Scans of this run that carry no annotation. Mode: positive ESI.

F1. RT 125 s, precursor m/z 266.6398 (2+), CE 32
strong (>30%): 72.081 84.044 102.055 183.113 286.150 304.162 367.208
medium (5-30%): 70.065 112.087 115.087 130.050 157.108 184.111 211.107 239.152 287.147 339.216 403.227

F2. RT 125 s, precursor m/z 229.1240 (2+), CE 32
strong (>30%): 56.050 74.060 84.044 110.071 142.086 166.061 225.098 243.109 251.151 356.191
medium (5-30%): 58.066 70.065 86.096 210.991 223.155 234.124 249.135 338.176

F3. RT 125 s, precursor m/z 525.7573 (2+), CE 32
strong (>30%): 525.758
medium (5-30%): 84.044 101.071 110.071 129.102 227.065 355.125 431.274 481.236 517.247 568.330
weak (<5%): 84.081 181.061 221.104 284.670 412.726 490.240 516.759

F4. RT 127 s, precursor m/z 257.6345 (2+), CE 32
strong (>30%): 70.065 72.081 84.044 102.055 158.118 183.113 286.151 367.209
medium (5-30%): 86.096 104.106 112.087 130.051 157.108 184.109 212.129 287.146 304.162 339.214

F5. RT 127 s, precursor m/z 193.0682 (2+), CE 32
strong (>30%): 136.062 170.065
medium (5-30%): 56.050 84.960 88.022 100.991 129.018 137.064 146.997 164.982 165.011 170.567 174.993 284.080
weak (<5%): 128.986 138.079 178.957 236.076

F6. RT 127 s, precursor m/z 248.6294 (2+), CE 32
strong (>30%): 72.081 84.045 183.113 203.049 286.150
medium (5-30%): 70.065 84.961 112.088 124.992 130.052 144.983 157.108 158.999 174.901 230.139 234.951 367.211 385.223

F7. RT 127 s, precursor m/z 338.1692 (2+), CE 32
strong (>30%): 72.081 84.044 84.081 110.071 129.102 147.113 258.144 322.830 355.162 431.263
medium (5-30%): 102.055 114.055 130.087 227.065 240.137 284.671 317.157 323.166

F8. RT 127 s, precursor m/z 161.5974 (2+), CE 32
strong (>30%): 84.960 147.957
medium (5-30%): 56.965 72.045 87.044 97.028 103.939 113.023 115.039 115.967 116.070 118.955 120.081 133.018 133.978 143.035 144.065 175.118

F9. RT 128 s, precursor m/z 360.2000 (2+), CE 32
strong (>30%): 84.081 110.071 129.103 360.204
medium (5-30%): 60.044 70.029 86.096 87.055 88.039 106.050 209.141 237.133 334.154 351.689 352.161 392.707 393.214 423.198

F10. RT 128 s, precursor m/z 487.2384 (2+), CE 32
strong (>30%): 84.081 129.103 396.131 443.719 478.707 487.234

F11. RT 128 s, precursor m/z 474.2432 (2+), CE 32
strong (>30%): 84.081 129.102 474.244
medium (5-30%): 72.081 84.045 110.072 118.455 133.062 145.062 187.108 204.135 240.134 244.089 445.249 545.884 616.300 703.322

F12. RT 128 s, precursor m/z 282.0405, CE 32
strong (>30%): 73.047 148.076 202.083 238.032 253.882 263.905 266.023 268.000
medium (5-30%): 98.950 120.958 153.099 194.083 267.005 268.983

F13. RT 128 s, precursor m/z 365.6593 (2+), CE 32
strong (>30%): 70.065 87.055 116.071
medium (5-30%): 70.029 88.039 98.024 112.087 138.056 184.071 185.056 196.061 255.109 272.134 348.634 386.215 387.159 501.236 616.253

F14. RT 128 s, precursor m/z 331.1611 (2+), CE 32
strong (>30%): 70.029 72.081 129.102 226.119 373.172
medium (5-30%): 74.024 84.081 101.071 127.051 134.045 145.061 157.097 173.055 239.151 240.134 262.140 372.188 390.199

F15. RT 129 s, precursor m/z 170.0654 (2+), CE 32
strong (>30%): 136.062
medium (5-30%): 56.050 61.011 88.022
weak (<5%): 97.028 113.023 115.022 137.065 147.529 236.077

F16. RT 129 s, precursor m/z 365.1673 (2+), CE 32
strong (>30%): 70.065 87.055 116.071
medium (5-30%): 70.029 88.040 98.024 112.087 184.073 196.062 255.109 319.117 327.629 348.142 348.636 386.214 501.241 598.234 616.259

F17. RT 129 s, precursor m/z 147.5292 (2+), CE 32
strong (>30%): 84.044 84.081 90.948 118.942 119.049 138.524 147.529
medium (5-30%): 56.943 72.937 74.953 88.932 91.054 102.056 103.940 129.018 130.050 130.087 136.953

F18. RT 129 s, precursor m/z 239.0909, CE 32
strong (>30%): 179.075 193.091 195.070 221.086
medium (5-30%): 131.118 178.070 194.067 203.074 222.069 225.046
weak (<5%): 70.028 84.080 88.076 148.068 176.065 177.065 186.049 192.086

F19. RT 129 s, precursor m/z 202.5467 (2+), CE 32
strong (>30%): 112.112 129.139
medium (5-30%): 116.071
weak (<5%): 58.065 72.081 72.937 84.081 84.959 98.975 138.054 158.996 170.914 173.983 183.912 184.967 188.946 188.999 219.967

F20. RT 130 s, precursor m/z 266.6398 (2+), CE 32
strong (>30%): 72.081 84.044 102.055 183.113 286.150 304.162 367.210
medium (5-30%): 56.050 70.066 110.072 112.087 130.050 135.017 156.077 157.108 184.112 239.149 403.227

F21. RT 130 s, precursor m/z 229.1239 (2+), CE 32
strong (>30%): 74.060 84.044 110.071 142.086 166.061 184.912 210.988 230.999 243.110 251.150
medium (5-30%): 56.050 58.065 70.065 86.096 116.070 225.099 247.011 356.195

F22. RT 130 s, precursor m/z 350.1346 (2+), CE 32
strong (>30%): 226.103 283.616 284.110 292.621 350.135
medium (5-30%): 84.081 129.102 226.597 234.616 235.109 247.109 247.603 274.611 275.104 284.609 293.122 341.128 341.623

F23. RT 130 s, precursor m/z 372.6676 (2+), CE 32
strong (>30%): 120.081 129.102
medium (5-30%): 70.065 75.055 84.044 84.081 103.055 110.071 121.084 239.153 240.135 423.218 442.224 447.901 448.235
weak (<5%): 129.066 222.125 422.889

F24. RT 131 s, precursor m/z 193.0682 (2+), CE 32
strong (>30%): 136.062 170.066
medium (5-30%): 56.050 88.022 170.568 284.081
weak (<5%): 61.011 84.960 115.020 128.985 129.018 136.038 137.063 146.996 161.029 164.982 174.991 236.078

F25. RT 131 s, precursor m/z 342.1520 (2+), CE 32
strong (>30%): 72.081 129.102 342.151 661.314
medium (5-30%): 70.029 84.044 84.081 101.071 239.150 240.134 244.129 262.139 272.129 284.636 333.639 334.136 400.181 662.313

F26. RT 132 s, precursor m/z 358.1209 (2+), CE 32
strong (>30%): 70.029 84.081 291.601 300.608 349.114 358.121
medium (5-30%): 72.081 127.051 129.102 234.088 278.612 282.595 283.091 292.097 301.108 311.078 340.603 349.611

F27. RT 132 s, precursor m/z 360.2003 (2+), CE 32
strong (>30%): 84.081 86.096 129.102 360.202
medium (5-30%): 106.050 110.071 198.124 226.119 244.130 274.024 285.168 293.680 299.166 351.688 352.186 355.162 373.171
weak (<5%): 501.264

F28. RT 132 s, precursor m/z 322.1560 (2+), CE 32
strong (>30%): 72.081 127.050 129.102 226.119 373.172
medium (5-30%): 70.029 84.045 84.081 99.056 134.045 222.123 227.122 239.150 240.134 254.114 262.140 372.188 390.198

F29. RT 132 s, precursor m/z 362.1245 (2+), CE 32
strong (>30%): 70.029 84.081 275.028 330.117 344.118
medium (5-30%): 72.081 110.071 129.102 134.027 226.118 274.028 308.122 317.130 319.087 321.111 330.620 339.123 353.118

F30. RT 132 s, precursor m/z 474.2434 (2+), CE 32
strong (>30%): 84.081 110.072 129.103 474.243
medium (5-30%): 95.260 101.683 133.061 144.104 187.108 204.137 240.134 302.814 465.200

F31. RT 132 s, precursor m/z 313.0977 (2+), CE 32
strong (>30%): 226.066 226.119 290.587 299.062 304.585 313.097
medium (5-30%): 84.044 91.054 127.050 129.103 170.550 211.059 226.564 240.066 249.069 281.053 291.089 373.169

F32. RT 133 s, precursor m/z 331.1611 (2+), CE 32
strong (>30%): 70.029 72.081 129.102 226.118 240.134 373.172
medium (5-30%): 84.081 101.071 127.051 134.045 145.061 173.056 239.150 262.138 331.160 372.189 390.196 546.288

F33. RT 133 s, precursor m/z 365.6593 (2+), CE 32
strong (>30%): 70.065 87.055 116.071 501.242
medium (5-30%): 70.029 88.039 98.024 112.087 167.045 184.073 185.056 255.110 272.135 348.633 386.218 387.168 598.227 616.256

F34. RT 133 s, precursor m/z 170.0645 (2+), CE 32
strong (>30%): 136.062 236.048
medium (5-30%): 56.050 58.065 59.074 70.065 88.022 105.936 110.024 124.041 124.112 126.002 128.072 149.961 157.021

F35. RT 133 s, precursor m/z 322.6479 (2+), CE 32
strong (>30%): 72.081 129.102 226.119 373.172
medium (5-30%): 70.029 84.081 99.055 127.050 134.045 145.061 222.123 227.122 239.150 240.134 254.113 262.139 372.187 390.198

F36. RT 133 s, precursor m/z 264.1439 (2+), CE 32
strong (>30%): 129.102 182.118 186.112 200.128 228.123 246.134 264.146
medium (5-30%): 70.029 72.081 84.044 84.081 86.097 127.087 140.106 191.973 198.114 218.140 240.135

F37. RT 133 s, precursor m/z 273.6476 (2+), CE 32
strong (>30%): 129.102
medium (5-30%): 72.081 84.081 157.097 176.092 239.150 240.134 372.191 373.173
weak (<5%): 83.060 129.079 130.106 167.033 197.045 222.125 262.141 374.174 390.198

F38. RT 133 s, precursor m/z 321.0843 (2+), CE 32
strong (>30%): 84.045 102.055 130.051 219.048 225.048 234.051 297.024
medium (5-30%): 101.071 104.107 147.077 169.061 233.046 248.050 254.566 298.574 312.079 312.574 321.084

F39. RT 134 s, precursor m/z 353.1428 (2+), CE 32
strong (>30%): 70.029 84.081 129.103 317.123 324.164 334.135 343.140 344.115 435.240 568.273 683.288 684.285
medium (5-30%): 286.112 302.787 330.116

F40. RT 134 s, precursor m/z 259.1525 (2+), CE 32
strong (>30%): 84.044 84.081 86.097 102.056 129.067 129.103 130.051 130.087 146.028 147.114 164.899 196.144 197.129 202.914 241.083 250.149
medium (5-30%): 127.050 148.061

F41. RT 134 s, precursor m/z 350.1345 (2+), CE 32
strong (>30%): 226.102 283.616 284.110 292.622 350.135
medium (5-30%): 84.081 170.567 226.597 234.615 235.108 247.109 247.602 274.610 275.102 275.598 293.123 341.128 341.623

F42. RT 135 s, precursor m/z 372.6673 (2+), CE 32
strong (>30%): 129.102 240.135
medium (5-30%): 70.065 83.060 84.044 84.081 87.055 88.039 102.055 116.071 120.081 154.050 222.123 239.151 326.120 355.159 355.643 501.239

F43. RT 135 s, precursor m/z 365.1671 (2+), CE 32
strong (>30%): 70.065 87.055 116.071 501.240
medium (5-30%): 70.029 84.044 84.081 88.039 110.072 185.056 255.109 272.136 348.635 386.210 387.169 557.192 598.217 616.260

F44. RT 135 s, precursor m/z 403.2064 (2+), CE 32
strong (>30%): 74.060 84.045 84.081 119.082 130.050 147.077 230.113 234.110 403.205 576.297
medium (5-30%): 60.045 72.081 101.071 129.103 195.077 226.120 394.693 473.232

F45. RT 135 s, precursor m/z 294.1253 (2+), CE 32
strong (>30%): 84.044 230.139 236.049 258.134 276.145
medium (5-30%): 86.097 101.071 102.055 117.067 127.032 130.050 147.077 158.118 169.060 198.113 212.128 241.082 277.147

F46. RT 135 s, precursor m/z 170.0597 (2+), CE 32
strong (>30%): 69.070 85.089 102.055 112.113 114.055 124.039 124.088 124.111 136.062 152.072 236.048
medium (5-30%): 56.050 76.774 96.044 113.457 130.983 157.019 163.216

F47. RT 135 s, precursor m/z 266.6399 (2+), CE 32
strong (>30%): 70.065 72.081 84.044 102.055 110.071 183.113 276.625 286.151
medium (5-30%): 112.087 130.050 135.016 138.092 156.076 185.103 248.986 304.161 335.169 367.208

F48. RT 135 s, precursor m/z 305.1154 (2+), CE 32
strong (>30%): 84.044 102.055 121.065 129.103 130.050 169.061 198.087
medium (5-30%): 116.096 117.065 124.484 125.050 136.000 190.081 241.080

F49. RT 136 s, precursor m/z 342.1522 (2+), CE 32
strong (>30%): 72.081 129.102 342.151
medium (5-30%): 70.029 84.081 101.071 239.153 240.137 262.143 272.125 284.638 333.639 334.135 372.189 373.174 546.285 661.319 662.320

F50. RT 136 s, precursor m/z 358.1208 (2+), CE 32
strong (>30%): 70.029 84.081 129.102 291.603 300.607 349.116 358.121
medium (5-30%): 72.081 84.045 110.071 234.087 278.612 282.598 283.090 292.098 301.110 340.602 349.611

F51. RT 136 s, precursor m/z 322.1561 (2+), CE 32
strong (>30%): 72.081 129.102 226.119 373.172
medium (5-30%): 70.029 84.045 84.081 99.056 127.050 134.045 222.125 227.122 239.151 240.134 254.113 262.138 372.189 390.200

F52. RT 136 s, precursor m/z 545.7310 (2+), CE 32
strong (>30%): 110.071 129.102 545.732
medium (5-30%): 84.045 84.081 101.071 167.093 195.088 227.066 276.156 314.136 355.124 472.205 472.704 536.726 537.226
weak (<5%): 181.061 470.237

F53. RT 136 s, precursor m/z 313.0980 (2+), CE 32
strong (>30%): 226.066 290.587 299.062 304.585 313.098
medium (5-30%): 84.045 91.055 129.103 149.023 170.550 211.061 217.060 226.119 226.563 240.065 249.067 282.077 291.089

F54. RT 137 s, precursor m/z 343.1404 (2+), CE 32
strong (>30%): 72.081 129.103 298.140 334.136 334.638 343.142
medium (5-30%): 70.029 84.081 226.118 262.136 280.623 289.137 298.644 308.117 325.132 325.624 326.126 662.302

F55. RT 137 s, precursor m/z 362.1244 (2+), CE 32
strong (>30%): 70.029 84.081 110.071 129.102 275.028 330.123 344.114 353.121
medium (5-30%): 72.081 87.091 127.050 209.089 256.679 330.619

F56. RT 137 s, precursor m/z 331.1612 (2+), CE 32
strong (>30%): 70.029 72.081 129.102 226.119 373.176
medium (5-30%): 84.081 101.071 134.045 145.061 157.098 173.055 239.151 240.133 262.140 331.164 372.190 390.198 546.282

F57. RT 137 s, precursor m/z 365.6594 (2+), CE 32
strong (>30%): 70.029 70.065 87.055 116.071 185.056 501.242
medium (5-30%): 84.044 84.081 88.039 110.072 112.087 168.030 255.108 386.214 387.163 557.195 598.234 616.262

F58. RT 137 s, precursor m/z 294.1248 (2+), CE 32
strong (>30%): 84.045 130.050 230.139 258.134 276.144
medium (5-30%): 86.096 101.071 102.055 117.067 147.077 158.117 169.061 198.113 212.127 241.080 248.150 268.093 313.117

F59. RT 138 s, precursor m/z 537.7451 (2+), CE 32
strong (>30%): 84.045 101.071 129.103 186.124 445.241 528.740 529.239 537.744
medium (5-30%): 84.081 181.061 204.135 226.081 227.066 244.093 261.157 355.126 532.276 703.330

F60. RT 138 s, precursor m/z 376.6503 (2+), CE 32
strong (>30%): 84.045 376.649
medium (5-30%): 84.081 102.055 110.072 129.103 181.062 227.066 249.597 252.057 319.622 328.125 368.137 369.639 371.129 378.639 443.168 501.239

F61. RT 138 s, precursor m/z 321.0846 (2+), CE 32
strong (>30%): 84.044 102.055 219.048 225.047 234.052 248.050 254.565 297.029 298.574
medium (5-30%): 101.071 110.072 130.050 147.076 169.061 269.572 312.082 312.571 321.086

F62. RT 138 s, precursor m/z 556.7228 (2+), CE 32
strong (>30%): 556.722
medium (5-30%): 84.081 110.072 129.102 483.195 492.210 547.716
weak (<5%): 84.044 101.072 195.087 276.153 326.133 345.166 435.186 443.694 483.700 506.147 548.212

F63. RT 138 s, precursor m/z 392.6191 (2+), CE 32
strong (>30%): 70.029 70.065 84.045 87.055 110.072 116.071 129.103 152.072 158.093 196.062 254.125 308.044 335.088 383.141 383.618 392.619
medium (5-30%): 149.024 269.069

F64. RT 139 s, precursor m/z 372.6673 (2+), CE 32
strong (>30%): 70.065 87.055 116.071 501.245
medium (5-30%): 70.029 84.045 88.039 102.055 112.087 196.062 199.071 216.098 255.109 326.121 334.633 355.642 356.143 386.216

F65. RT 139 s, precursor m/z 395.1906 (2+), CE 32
strong (>30%): 84.044 84.081 120.081 129.102 240.134 337.152 373.172
medium (5-30%): 72.081 101.071 102.055 181.062 226.076 239.151 262.141 336.166 372.186 390.199 476.910

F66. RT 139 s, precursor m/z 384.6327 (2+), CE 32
strong (>30%): 70.065 84.045 254.126 366.625 375.628 376.127 384.634
medium (5-30%): 84.081 110.071 224.035 241.059 251.035 269.043 270.091 310.092 327.103 336.104 367.125

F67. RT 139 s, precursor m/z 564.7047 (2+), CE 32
strong (>30%): 564.705
medium (5-30%): 84.081 110.072 249.598 378.151 491.177 491.684 500.185 555.703 556.199
weak (<5%): 84.045 129.103 305.112 314.120 369.636 378.647 451.677 500.682

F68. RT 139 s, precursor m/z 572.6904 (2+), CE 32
strong (>30%): 84.081 110.071 129.102 499.164 520.686 521.186 563.686 572.691
medium (5-30%): 84.044 167.092 195.087 276.155 299.575 358.068 421.120 499.666 564.189 869.228

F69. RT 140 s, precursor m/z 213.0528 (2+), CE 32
strong (>30%): 70.065 84.044 88.076 110.071 116.071 144.997 183.914 185.029 196.062
medium (5-30%): 102.055 130.052 156.078 159.014 190.543 195.082 201.923 223.042 269.044

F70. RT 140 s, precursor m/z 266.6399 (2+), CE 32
strong (>30%): 70.065 72.081 84.044 102.055 110.072 156.078 183.113 286.149
medium (5-30%): 86.097 112.087 130.050 184.113 248.989 249.097 276.630 285.634 304.161 367.208

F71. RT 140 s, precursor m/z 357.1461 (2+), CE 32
strong (>30%): 70.065 88.039 110.072 116.071
medium (5-30%): 70.029 72.081 87.055 112.087 167.045 185.056 195.040 255.108 352.156 484.185 501.242 581.190 598.226 599.212

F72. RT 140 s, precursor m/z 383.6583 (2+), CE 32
strong (>30%): 383.659
medium (5-30%): 70.065 72.081 84.045 84.081 110.071 116.070 254.127 335.131 375.635 744.349
weak (<5%): 102.055 112.087 129.102 195.084 366.616 386.213 501.238

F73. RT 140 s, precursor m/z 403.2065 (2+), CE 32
strong (>30%): 70.065 74.060 84.045 84.081 110.071 129.103 130.049 147.076
medium (5-30%): 119.081 180.077 189.904 195.080 234.109 254.131 376.619 385.607 394.600 555.120

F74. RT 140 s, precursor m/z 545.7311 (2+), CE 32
strong (>30%): 110.072 545.732
medium (5-30%): 84.044 84.081 101.071 129.102 167.093 195.088 227.066 276.155 355.124 472.204 472.709 536.728 537.224
weak (<5%): 102.055 181.062 244.093

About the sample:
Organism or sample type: Homo sapiens
Acquired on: Thermo Q Exactive HF-X Orbitrap
Sample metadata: material: seminal plasma; clinical group: normal semen quality; birth outcome: Not-live birth; chromatography: Reversed phase; Acquity UPLC HSS T3 C18 (100 x 2.1mm, 1.8um)
Title: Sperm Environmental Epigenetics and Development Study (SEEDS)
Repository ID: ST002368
